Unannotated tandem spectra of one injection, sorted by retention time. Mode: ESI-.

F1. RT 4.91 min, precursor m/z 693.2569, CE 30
mz,intensity
485.165,100
649.229,69
675.240,24
675.262,93

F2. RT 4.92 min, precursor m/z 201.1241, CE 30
mz,intensity
59.015,100

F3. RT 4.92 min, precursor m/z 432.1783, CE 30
mz,intensity
128.037,47
130.088,44
160.067,16
241.068,100
241.116,55
388.183,51

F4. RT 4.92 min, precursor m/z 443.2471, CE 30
mz,intensity
196.056,26
210.074,26
214.160,100

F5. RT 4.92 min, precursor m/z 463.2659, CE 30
mz,intensity
88.042,8
130.088,11
153.077,4
200.155,5
241.001,14
282.204,6
282.221,5
332.182,26
367.102,24
400.160,7
400.216,38
400.242,11
463.270,100

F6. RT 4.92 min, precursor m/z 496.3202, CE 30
mz,intensity
184.146,1
226.169,3
228.135,8
270.158,12
454.309,7
496.325,100

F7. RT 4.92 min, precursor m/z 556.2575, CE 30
mz,intensity
139.052,6
227.112,19
257.156,8
297.153,22
425.190,27
452.198,16
452.213,11
494.216,100
512.215,47
512.261,23

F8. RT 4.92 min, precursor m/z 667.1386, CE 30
mz,intensity
665.026,1
667.142,100

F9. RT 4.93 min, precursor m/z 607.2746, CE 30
mz,intensity
187.075,7
489.210,7
519.208,21
519.234,27
533.235,21
544.248,7
545.259,9
563.202,2
563.249,57
563.276,11
563.300,12
577.263,2
589.306,5
607.282,100

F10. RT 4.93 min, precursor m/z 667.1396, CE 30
mz,intensity
667.143,100

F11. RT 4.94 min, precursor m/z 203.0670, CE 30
mz,intensity
58.032,6
59.014,93
74.026,20
87.057,100

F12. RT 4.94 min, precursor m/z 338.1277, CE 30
mz,intensity
58.996,40
248.982,100

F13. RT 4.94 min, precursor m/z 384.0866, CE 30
mz,intensity
59.012,28
61.989,69
200.051,65
242.056,100

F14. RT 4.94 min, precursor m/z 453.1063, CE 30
mz,intensity
59.013,9
141.019,65
154.062,15
200.050,100

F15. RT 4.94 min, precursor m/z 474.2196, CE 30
mz,intensity
186.086,7
258.113,7
386.168,100
430.198,16
474.226,7

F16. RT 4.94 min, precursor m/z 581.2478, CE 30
mz,intensity
581.253,100
581.288,37

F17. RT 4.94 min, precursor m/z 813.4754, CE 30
mz,intensity
415.150,4
769.412,6
769.449,26
795.448,2
813.477,100

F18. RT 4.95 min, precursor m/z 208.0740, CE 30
mz,intensity
70.032,100

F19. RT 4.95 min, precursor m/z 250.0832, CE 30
mz,intensity
61.989,89
94.036,37
112.037,100

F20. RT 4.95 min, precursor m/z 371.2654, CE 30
mz,intensity
59.012,21
115.086,15
145.091,100
225.158,21

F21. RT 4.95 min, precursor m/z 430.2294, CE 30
mz,intensity
61.988,28
144.075,52
145.064,15
330.037,23
386.202,100
400.235,25
430.231,20

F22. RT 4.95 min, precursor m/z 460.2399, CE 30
mz,intensity
59.014,67
235.103,100

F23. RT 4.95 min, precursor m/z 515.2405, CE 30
mz,intensity
468.206,12
471.259,36
471.267,12
485.237,100
485.273,6

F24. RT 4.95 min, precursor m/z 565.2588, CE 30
mz,intensity
521.215,7
521.246,83
547.271,10
565.261,100

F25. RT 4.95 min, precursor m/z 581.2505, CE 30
mz,intensity
581.206,5
581.246,100
581.288,17
581.314,5

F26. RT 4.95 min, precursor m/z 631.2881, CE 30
mz,intensity
202.052,2
587.307,8
631.284,100

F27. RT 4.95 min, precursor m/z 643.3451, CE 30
mz,intensity
599.335,53
625.269,9
625.323,100

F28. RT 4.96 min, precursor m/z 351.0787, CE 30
mz,intensity
209.019,11
317.095,100

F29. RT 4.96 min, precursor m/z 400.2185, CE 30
mz,intensity
88.041,12
114.018,15
158.093,34
214.154,13
239.148,4
258.146,4
400.215,100

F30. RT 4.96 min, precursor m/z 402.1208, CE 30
mz,intensity
61.990,100
130.066,83
142.053,43

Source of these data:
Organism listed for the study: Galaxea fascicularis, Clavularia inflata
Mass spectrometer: ABI Sciex 6600 TripleTOF
Time: 72 h
Treatment: control (27 °C)
Material: whole coral holobiont
Method: HILIC, negative mode
Sample: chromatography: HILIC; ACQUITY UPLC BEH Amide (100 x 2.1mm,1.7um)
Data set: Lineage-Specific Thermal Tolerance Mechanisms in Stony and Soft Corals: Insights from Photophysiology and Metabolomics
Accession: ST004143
